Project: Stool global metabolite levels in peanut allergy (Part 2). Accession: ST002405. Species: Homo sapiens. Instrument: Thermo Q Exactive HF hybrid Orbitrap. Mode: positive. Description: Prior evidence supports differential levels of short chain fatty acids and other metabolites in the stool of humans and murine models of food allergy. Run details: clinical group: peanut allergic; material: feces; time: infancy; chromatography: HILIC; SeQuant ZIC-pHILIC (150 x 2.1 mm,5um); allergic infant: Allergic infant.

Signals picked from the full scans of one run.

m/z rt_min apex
234.9183 26.81 1.7e5
137.9842 26.90 2.4e5
202.9219 26.93 1.9e5
119.0400 26.95 1.6e5
214.0911 26.95 1.0e5
146.9807 26.99 2.1e5
182.0241 27.14 8.9e4
143.0400 27.16 1.9e5
86.9093 27.25 6.3e5
184.9203 27.25 2.5e5
86.0971 27.30 2.8e5
131.1547 27.32 1.6e5
143.0400 27.34 1.4e5
200.8942 27.36 1.5e5
122.9459 27.45 2.2e5
180.1596 27.55 1.1e5
216.8681 27.57 5.3e5
322.8592 27.59 1.2e5
243.9797 27.59 9.4e4
94.9468 27.61 1.3e5
194.8773 27.61 1.2e5
360.8119 27.63 1.1e5
322.8564 27.65 1.1e5
298.8121 27.67 1.2e5
238.8756 27.69 3.7e5
376.7889 27.69 2.3e5
438.7862 27.69 2.3e5
180.8717 27.69 1.9e5
234.8407 27.69 1.1e5
378.7839 27.69 9.1e4
162.8997 27.71 5.6e5
438.7897 27.71 1.8e5
260.8565 27.71 1.1e5
98.9264 27.71 1.0e5
476.7416 27.71 9.3e4
376.7862 27.74 2.6e5
314.7860 27.74 2.1e5
314.7884 27.74 1.7e5
260.8585 27.74 1.2e5
176.9179 27.74 1.0e5
